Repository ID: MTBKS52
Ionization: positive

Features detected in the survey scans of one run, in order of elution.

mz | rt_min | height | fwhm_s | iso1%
534.420 | 14.28 | 4.6e1 | 8 | -
541.191 | 14.28 | 3.9e1 | 3 | -
261.230 | 14.28 | 3.3e1 | 4 | -
799.551 | 14.28 | 3.2e1 | 3 | -
407.289 | 14.28 | 2.4e1 | 4 | -
651.427 | 14.28 | 2.2e1 | 4 | -
560.355 | 14.28 | 2.2e1 | 4 | -
736.912 | 14.28 | 1.5e1 | 3 | -
624.331 | 14.29 | 7.0e1 | 5 | -
562.333 | 14.29 | 6.8e1 | 4 | -
768.396 | 14.29 | 5.9e1 | 7 | -
269.182 | 14.29 | 5.5e1 | 6 | -
1247.665 | 14.29 | 3.7e1 | 3 | 89
1477.859 | 14.29 | 3.2e1 | 3 | -
650.424 | 14.29 | 2.9e1 | 3 | -
1961.143 | 14.29 | 1.7e1 | 3 | -
1008.522 | 14.29 | 1.7e1 | 5 | 124
562.341 | 14.30 | 6.5e1 | 4 | 36
513.406 | 14.30 | 5.8e1 | 4 | -
317.220 | 14.30 | 5.5e1 | 4 | -
333.160 | 14.30 | 3.5e1 | 4 | -
654.431 | 14.30 | 3.1e1 | 5 | -
642.447 | 14.30 | 2.0e1 | 3 | -
616.837 | 14.30 | 1.7e1 | 3 | -
896.467 | 14.30 | 1.5e1 | 5 | -
245.230 | 14.31 | 6.8e1 | 4 | -
893.475 | 14.31 | 5.5e1 | 3 | -
894.442 | 14.31 | 3.3e1 | 5 | -
299.205 | 14.31 | 3.2e1 | 4 | -
167.114 | 14.31 | 3.2e1 | 4 | -
660.470 | 14.31 | 2.8e1 | 3 | -
573.406 | 14.32 | 6.5e1 | 7 | -
597.401 | 14.32 | 6.2e1 | 4 | -
365.257 | 14.32 | 3.3e1 | 4 | -
655.427 | 14.32 | 2.4e1 | 4 | -
574.403 | 14.33 | 4.3e1 | 3 | -
141.001 | 14.33 | 3.2e1 | 13 | -
233.164 | 14.33 | 2.2e1 | 3 | -
113.970 | 14.33 | 2.0e1 | 5 | -
443.335 | 14.33 | 2.0e1 | 9 | -
450.252 | 14.33 | 1.6e1 | 6 | -
511.737 | 14.35 | 3.2e1 | 2 | -
142.997 | 14.36 | 2.2e1 | 7 | -
540.692 | 14.36 | 1.6e1 | 2 | -
158.965 | 14.37 | 2.2e1 | 6 | -
115.967 | 14.37 | 1.7e1 | 8 | -
292.118 | 14.37 | 1.7e1 | 6 | -
641.130 | 14.38 | 2.6e1 | 12 | -
685.134 | 14.38 | 2.4e1 | 2 | -
1504.749 | 14.38 | 2.2e1 | 2 | -
779.327 | 14.38 | 1.8e1 | 5 | -
917.519 | 14.38 | 1.7e1 | 11 | -
757.516 | 14.38 | 1.5e1 | 6 | -
578.203 | 14.38 | 7.3e1 | 16 | -
511.730 | 14.39 | 4.8e1 | 7 | 49
639.128 | 14.39 | 3.8e1 | 7 | -
493.217 | 14.39 | 2.9e1 | 8 | -
501.731 | 14.39 | 1.7e1 | 5 | -
702.495 | 14.40 | 3.4e1 | 5 | -
1503.719 | 14.40 | 3.2e1 | 6 | 53
501.222 | 14.40 | 2.9e1 | 5 | -
539.693 | 14.40 | 2.8e1 | 6 | -
538.696 | 14.40 | 2.8e1 | 8 | -
807.280 | 14.40 | 2.1e1 | 4 | 62
528.333 | 14.40 | 2.1e1 | 8 | -
510.740 | 14.40 | 2.0e1 | 4 | -
536.192 | 14.41 | 6.4e1 | 8 | -
1019.465 | 14.41 | 6.1e1 | 12 | -
512.229 | 14.41 | 5.9e1 | 8 | 39
165.993 | 14.41 | 2.3e1 | 20 | -
241.892 | 14.41 | 2.3e1 | 7 | -
779.829 | 14.41 | 2.0e1 | 6 | 150
269.101 | 14.42 | 7.1e1 | 17 | -
947.535 | 14.42 | 6.4e1 | 7 | 46
987.536 | 14.42 | 5.8e1 | 7 | 63
291.612 | 14.42 | 4.7e1 | 15 | 37
112.521 | 14.42 | 3.1e1 | 5 | -
165.995 | 14.42 | 2.2e1 | 4 | -
417.247 | 14.42 | 2.0e1 | 3 | -
468.283 | 14.42 | 1.8e1 | 6 | -
538.198 | 14.43 | 5.9e1 | 15 | -
503.228 | 14.43 | 3.9e1 | 10 | -
639.138 | 14.43 | 3.6e1 | 16 | -
537.695 | 14.43 | 2.5e1 | 4 | -
781.831 | 14.43 | 1.8e1 | 7 | 72
617.432 | 14.44 | 5.5e1 | 4 | -
182.968 | 14.44 | 4.8e1 | 3 | -
510.227 | 14.44 | 3.5e1 | 12 | -
243.890 | 14.44 | 2.7e1 | 6 | -
641.120 | 14.44 | 2.4e1 | 8 | -
1505.736 | 14.44 | 1.8e1 | 6 | -
494.219 | 14.44 | 1.6e1 | 4 | -
501.231 | 14.44 | 2.6e1 | 5 | -
141.990 | 14.44 | 2.6e1 | 7 | -
1023.451 | 14.45 | 4.8e1 | 3 | -
271.601 | 14.45 | 3.6e1 | 8 | -
186.985 | 14.45 | 2.8e1 | 7 | -
1025.474 | 14.45 | 2.4e1 | 6 | -
269.600 | 14.45 | 2.2e1 | 7 | -
541.679 | 14.45 | 2.2e1 | 6 | -
506.482 | 14.45 | 1.8e1 | 4 | -
493.729 | 14.45 | 1.7e1 | 5 | -
302.984 | 14.46 | 3.8e1 | 12 | -
780.827 | 14.46 | 2.0e1 | 7 | -
270.600 | 14.47 | 6.5e1 | 15 | -
1020.473 | 14.47 | 3.2e1 | 5 | -
687.121 | 14.47 | 2.1e1 | 5 | -
567.153 | 14.47 | 1.7e1 | 6 | -
947.528 | 14.48 | 4.7e1 | 4 | -
521.230 | 14.48 | 2.4e1 | 8 | -
510.236 | 14.49 | 2.6e1 | 4 | -
988.529 | 14.49 | 2.5e1 | 3 | -
580.214 | 14.49 | 2.4e1 | 15 | -
625.315 | 14.49 | 2.3e1 | 5 | -
313.914 | 14.49 | 2.1e1 | 11 | -
619.122 | 14.49 | 2.0e1 | 2 | -
141.963 | 14.50 | 4.0e1 | 18 | -
112.519 | 14.50 | 3.0e1 | 24 | -
300.981 | 14.50 | 2.5e1 | 9 | -
786.544 | 14.50 | 1.6e1 | 5 | -
512.234 | 14.51 | 3.8e1 | 4 | -
141.985 | 14.51 | 3.7e1 | 4 | -
542.198 | 14.51 | 3.2e1 | 3 | -
947.540 | 14.52 | 3.7e1 | 3 | -
300.990 | 14.52 | 2.4e1 | 4 | -
680.496 | 14.53 | 2.8e1 | 4 | -
241.892 | 14.53 | 1.9e1 | 5 | -
538.530 | 14.53 | 1.6e1 | 6 | -
223.998 | 14.54 | 3.5e1 | 5 | -
561.427 | 14.54 | 2.6e1 | 2 | -
601.430 | 14.54 | 1.6e1 | 5 | -
182.970 | 14.54 | 5.2e1 | 11 | -
115.969 | 14.54 | 2.2e1 | 14 | -
723.483 | 14.54 | 2.1e1 | 7 | -
759.512 | 14.54 | 1.9e1 | 5 | -
338.350 | 14.54 | 1.9e1 | 10 | -
763.467 | 14.55 | 5.9e1 | 5 | 52
145.957 | 14.55 | 2.3e1 | 9 | -
705.466 | 14.55 | 2.0e1 | 6 | -
680.129 | 14.55 | 1.5e1 | 4 | -
503.227 | 14.56 | 2.9e1 | 5 | -
512.227 | 14.56 | 2.6e1 | 3 | -
510.230 | 14.56 | 2.0e1 | 6 | -
529.402 | 14.57 | 2.5e1 | 3 | -
484.275 | 14.57 | 1.7e1 | 3 | -
144.983 | 14.58 | 1.9e1 | 7 | -
300.981 | 14.58 | 1.8e1 | 3 | -
494.475 | 14.58 | 1.7e1 | 4 | -
186.986 | 14.59 | 4.2e1 | 5 | -
243.889 | 14.59 | 3.1e1 | 8 | -
485.299 | 14.59 | 2.4e1 | 4 | -
137.969 | 14.59 | 1.7e1 | 6 | -
417.246 | 14.59 | 1.7e1 | 17 | -
223.994 | 14.60 | 3.6e1 | 16 | -
685.145 | 14.60 | 1.7e1 | 4 | -
506.264 | 14.61 | 3.0e1 | 8 | -
100.013 | 14.61 | 1.9e1 | 16 | -
241.889 | 14.63 | 3.7e1 | 12 | -
302.982 | 14.63 | 3.5e1 | 4 | -
641.126 | 14.63 | 1.6e1 | 8 | -
507.270 | 14.64 | 2.7e1 | 5 | -
543.198 | 14.64 | 2.2e1 | 5 | -
143.965 | 14.66 | 5.8e1 | 27 | -
243.892 | 14.66 | 3.7e1 | 6 | -
496.500 | 14.66 | 1.7e1 | 4 | -
659.296 | 14.67 | 6.0e1 | 2 | -
367.634 | 14.67 | 3.1e1 | 3 | -
738.406 | 14.67 | 3.0e1 | 4 | -
314.288 | 14.67 | 2.7e1 | 5 | -
494.488 | 14.67 | 1.9e1 | 3 | -
600.432 | 14.68 | 4.9e1 | 7 | -
732.441 | 14.68 | 4.6e1 | 7 | -
682.365 | 14.68 | 3.8e1 | 3 | -
497.321 | 14.68 | 3.3e1 | 7 | -
312.262 | 14.68 | 2.3e1 | 2 | -
433.243 | 14.68 | 2.1e1 | 4 | -
387.142 | 14.68 | 1.8e1 | 3 | -
600.421 | 14.69 | 4.7e1 | 4 | -
497.312 | 14.69 | 3.6e1 | 4 | -
599.417 | 14.70 | 6.5e1 | 10 | -
547.403 | 14.70 | 2.7e1 | 4 | -
142.993 | 14.70 | 2.6e1 | 2 | -
615.415 | 14.71 | 6.3e1 | 13 | -
466.276 | 14.71 | 6.2e1 | 7 | -
383.185 | 14.71 | 3.7e1 | 5 | -
271.102 | 14.71 | 2.7e1 | 3 | -
269.094 | 14.71 | 2.4e1 | 5 | -
286.917 | 14.71 | 1.7e1 | 8 | -
243.888 | 14.72 | 3.9e1 | 2 | -
633.426 | 14.72 | 3.0e1 | 10 | -
165.992 | 14.72 | 1.9e1 | 6 | -
508.488 | 14.72 | 1.9e1 | 3 | -
606.610 | 14.72 | 1.7e1 | 6 | -
302.986 | 14.73 | 3.7e1 | 19 | -
182.970 | 14.74 | 6.6e1 | 4 | -
223.998 | 14.74 | 4.0e1 | 5 | -
245.885 | 14.75 | 2.2e1 | 6 | -
300.981 | 14.75 | 1.8e1 | 8 | -
538.535 | 14.76 | 1.9e1 | 3 | -
543.201 | 14.76 | 2.6e1 | 6 | -
468.287 | 14.76 | 1.5e1 | 6 | -
467.276 | 14.77 | 4.3e1 | 5 | -
284.916 | 14.77 | 2.6e1 | 12 | -
140.997 | 14.78 | 4.9e1 | 4 | -
241.892 | 14.78 | 4.4e1 | 4 | -
101.075 | 14.78 | 2.6e1 | 26 | -
482.482 | 14.79 | 1.7e1 | 3 | -
540.458 | 14.79 | 1.6e1 | 3 | -
548.536 | 14.79 | 1.5e1 | 6 | -
529.405 | 14.80 | 5.9e1 | 5 | -
731.450 | 14.80 | 5.9e1 | 6 | -
542.215 | 14.80 | 2.2e1 | 3 | -
313.904 | 14.80 | 2.1e1 | 7 | -
182.967 | 14.81 | 5.1e1 | 3 | -
142.992 | 14.81 | 2.4e1 | 4 | -
156.991 | 14.81 | 1.9e1 | 4 | -
592.580 | 14.81 | 1.6e1 | 3 | -
455.232 | 14.82 | 5.5e1 | 4 | 22
851.540 | 14.82 | 4.8e1 | 5 | -
673.437 | 14.82 | 3.6e1 | 4 | -
485.298 | 14.82 | 3.4e1 | 12 | -
448.260 | 14.82 | 2.7e1 | 5 | -
637.371 | 14.82 | 2.6e1 | 4 | -
727.501 | 14.82 | 2.6e1 | 5 | -
550.541 | 14.82 | 2.0e1 | 8 | -
604.575 | 14.82 | 1.6e1 | 4 | -
689.491 | 14.82 | 6.8e1 | 4 | 54
851.553 | 14.82 | 4.8e1 | 5 | -
868.576 | 14.82 | 4.5e1 | 3 | -
453.231 | 14.82 | 2.6e1 | 3 | -
566.566 | 14.82 | 2.2e1 | 7 | -
271.099 | 14.82 | 1.9e1 | 3 | -
953.465 | 14.82 | 1.9e1 | 2 | -
649.413 | 14.82 | 1.6e1 | 6 | -
449.281 | 14.83 | 2.7e1 | 6 | -
564.557 | 14.83 | 1.7e1 | 6 | -
508.493 | 14.84 | 3.0e1 | 3 | -
158.970 | 14.84 | 2.5e1 | 12 | -
622.646 | 14.84 | 1.8e1 | 4 | -
145.960 | 14.85 | 3.0e1 | 21 | -
270.105 | 14.85 | 2.4e1 | 5 | -
186.989 | 14.86 | 5.1e1 | 3 | -
243.893 | 14.86 | 4.8e1 | 7 | 23
534.506 | 14.86 | 2.7e1 | 10 | 44
564.547 | 14.86 | 2.2e1 | 5 | -
480.469 | 14.86 | 1.6e1 | 3 | -
580.591 | 14.87 | 2.3e1 | 4 | -
578.570 | 14.87 | 2.3e1 | 5 | -
484.502 | 14.87 | 1.8e1 | 5 | -
518.486 | 14.87 | 1.7e1 | 6 | -
507.281 | 14.87 | 5.9e1 | 4 | -
485.292 | 14.87 | 3.2e1 | 4 | -
494.473 | 14.87 | 2.4e1 | 4 | -
311.264 | 14.87 | 2.4e1 | 6 | -
101.011 | 14.87 | 1.9e1 | 6 | -
641.136 | 14.87 | 1.5e1 | 3 | -
541.211 | 14.88 | 6.3e1 | 7 | -
522.510 | 14.88 | 2.7e1 | 9 | -
604.596 | 14.88 | 2.2e1 | 4 | -
546.512 | 14.88 | 2.0e1 | 5 | -
239.242 | 14.88 | 1.9e1 | 8 | -
468.457 | 14.88 | 1.9e1 | 4 | -
600.424 | 14.89 | 5.6e1 | 5 | -
633.417 | 14.89 | 2.5e1 | 12 | -
510.516 | 14.89 | 1.9e1 | 3 | -
314.281 | 14.90 | 3.7e1 | 4 | -
543.210 | 14.90 | 2.8e1 | 10 | -
542.207 | 14.90 | 2.1e1 | 5 | -
540.552 | 14.90 | 1.8e1 | 5 | -
245.889 | 14.91 | 3.0e1 | 5 | -
144.987 | 14.91 | 2.6e1 | 9 | -
566.576 | 14.91 | 2.5e1 | 5 | -
618.599 | 14.91 | 2.3e1 | 3 | -
466.273 | 14.91 | 2.1e1 | 7 | -
580.213 | 14.91 | 1.9e1 | 10 | -
138.975 | 14.91 | 1.6e1 | 4 | -
300.983 | 14.92 | 2.0e1 | 10 | -
302.980 | 14.93 | 2.9e1 | 6 | -
158.968 | 14.93 | 2.4e1 | 9 | -
534.515 | 14.93 | 2.2e1 | 4 | -
590.577 | 14.93 | 2.0e1 | 7 | -
606.603 | 14.93 | 2.0e1 | 8 | -
632.634 | 14.93 | 1.6e1 | 5 | -
485.302 | 14.93 | 2.9e1 | 4 | -
596.619 | 14.93 | 1.8e1 | 6 | -
447.257 | 14.94 | 5.4e1 | 7 | -
505.270 | 14.94 | 2.4e1 | 6 | -
449.269 | 14.94 | 2.3e1 | 6 | -
183.972 | 14.94 | 1.5e1 | 4 | -
165.996 | 14.95 | 4.2e1 | 4 | -
620.619 | 14.95 | 2.3e1 | 8 | -
538.211 | 14.95 | 1.9e1 | 7 | -
568.580 | 14.95 | 1.7e1 | 4 | -
540.213 | 14.95 | 1.5e1 | 3 | -
101.507 | 14.96 | 1.6e1 | 6 | -
141.989 | 14.97 | 7.3e1 | 8 | -
243.889 | 14.97 | 7.1e1 | 15 | -
524.524 | 14.97 | 2.7e1 | 5 | -
449.279 | 14.97 | 2.5e1 | 5 | -
101.013 | 14.97 | 2.3e1 | 3 | -
506.478 | 14.97 | 2.1e1 | 7 | -
608.609 | 14.97 | 2.1e1 | 9 | -
546.504 | 14.97 | 1.9e1 | 4 | -
354.342 | 14.98 | 4.5e1 | 7 | -
538.535 | 14.98 | 2.2e1 | 3 | -
466.441 | 14.98 | 1.6e1 | 7 | -
507.276 | 14.98 | 6.3e1 | 8 | -
145.958 | 14.98 | 3.5e1 | 3 | -
467.285 | 14.98 | 3.1e1 | 9 | -
282.284 | 14.99 | 6.4e1 | 9 | -
223.992 | 14.99 | 5.3e1 | 9 | -
618.436 | 14.99 | 2.5e1 | 5 | -
182.195 | 14.99 | 1.8e1 | 6 | -
537.192 | 14.99 | 1.7e1 | 7 | -
224.994 | 14.99 | 1.7e1 | 11 | -
156.995 | 14.99 | 1.6e1 | 8 | -
340.175 | 15.00 | 5.3e1 | 2 | -
245.888 | 15.00 | 3.4e1 | 9 | -
562.539 | 15.00 | 3.0e1 | 3 | -
520.491 | 15.00 | 2.3e1 | 10 | -
649.433 | 15.00 | 2.1e1 | 6 | -
498.504 | 15.00 | 1.9e1 | 5 | -
632.624 | 15.00 | 1.8e1 | 4 | -
621.615 | 15.00 | 1.6e1 | 4 | -
599.422 | 15.01 | 6.9e1 | 7 | 57
617.425 | 15.01 | 6.0e1 | 8 | -
829.521 | 15.01 | 3.8e1 | 8 | -
824.568 | 15.01 | 3.6e1 | 3 | -
437.102 | 15.01 | 2.4e1 | 3 | -
622.637 | 15.01 | 2.0e1 | 6 | -
341.933 | 15.01 | 1.8e1 | 5 | -
748.489 | 15.01 | 1.7e1 | 4 | -
539.209 | 15.02 | 3.7e1 | 8 | -
639.403 | 15.02 | 1.8e1 | 5 | -
534.430 | 15.03 | 3.7e1 | 3 | -
714.498 | 15.03 | 3.7e1 | 4 | -
281.257 | 15.03 | 2.9e1 | 4 | -
808.412 | 15.03 | 2.5e1 | 2 | -
592.583 | 15.03 | 2.3e1 | 2 | -
386.203 | 15.03 | 2.3e1 | 4 | -
580.218 | 15.03 | 1.6e1 | 3 | -
101.073 | 15.04 | 4.9e1 | 25 | -
540.557 | 15.04 | 2.6e1 | 11 | -
480.469 | 15.04 | 2.2e1 | 3 | -
167.992 | 15.04 | 1.9e1 | 12 | -
616.596 | 15.04 | 1.9e1 | 4 | -
630.603 | 15.04 | 1.8e1 | 8 | -
163.994 | 15.04 | 1.9e1 | 9 | -
600.419 | 15.05 | 2.7e1 | 3 | -
582.598 | 15.05 | 2.1e1 | 7 | -
554.577 | 15.05 | 2.0e1 | 4 | -
620.269 | 15.06 | 3.0e1 | 3 | -
520.487 | 15.06 | 2.6e1 | 4 | -
244.892 | 15.06 | 1.7e1 | 5 | -
110.524 | 15.06 | 1.5e1 | 4 | -
628.589 | 15.06 | 1.5e1 | 5 | -
562.549 | 15.07 | 2.7e1 | 6 | -
608.619 | 15.07 | 2.3e1 | 9 | -
163.998 | 15.07 | 2.3e1 | 6 | -
140.960 | 15.07 | 2.2e1 | 9 | -
243.893 | 15.08 | 7.2e1 | 8 | -
815.440 | 15.08 | 2.0e1 | 4 | -
335.170 | 15.08 | 1.5e1 | 3 | -
145.959 | 15.09 | 4.9e1 | 5 | -
507.276 | 15.09 | 4.5e1 | 14 | -
142.995 | 15.09 | 4.2e1 | 10 | -
588.562 | 15.09 | 2.1e1 | 6 | -
532.503 | 15.09 | 1.8e1 | 4 | -
551.442 | 15.09 | 6.5e1 | 4 | -
433.254 | 15.09 | 2.6e1 | 5 | -
524.529 | 15.09 | 2.6e1 | 5 | -
447.259 | 15.09 | 2.5e1 | 12 | -
751.447 | 15.09 | 2.4e1 | 2 | -
452.419 | 15.09 | 1.8e1 | 4 | -
224.999 | 15.09 | 1.7e1 | 7 | -
695.483 | 15.09 | 1.6e1 | 2 | -
522.511 | 15.10 | 3.3e1 | 6 | -
291.273 | 15.10 | 2.9e1 | 4 | -
338.348 | 15.10 | 2.6e1 | 11 | -
265.263 | 15.10 | 2.1e1 | 4 | -
574.542 | 15.10 | 1.9e1 | 11 | -
241.894 | 15.11 | 4.5e1 | 7 | -
615.421 | 15.11 | 3.6e1 | 3 | -
114.018 | 15.12 | 3.1e1 | 26 | -
611.483 | 15.12 | 2.6e1 | 4 | -
314.280 | 15.12 | 2.4e1 | 5 | -
494.478 | 15.12 | 2.3e1 | 19 | -
576.560 | 15.12 | 2.3e1 | 3 | -
715.191 | 15.12 | 2.0e1 | 3 | -
485.288 | 15.12 | 1.7e1 | 3 | -
337.279 | 15.12 | 1.7e1 | 3 | -
331.295 | 15.13 | 4.5e1 | 4 | -
284.920 | 15.13 | 3.3e1 | 4 | -
190.006 | 15.13 | 3.2e1 | 4 | -
594.602 | 15.13 | 2.7e1 | 6 | -
146.985 | 15.13 | 2.4e1 | 10 | -
616.589 | 15.13 | 2.2e1 | 5 | -
606.604 | 15.14 | 2.9e1 | 8 | -
548.523 | 15.14 | 2.8e1 | 10 | -
286.912 | 15.14 | 2.2e1 | 8 | -
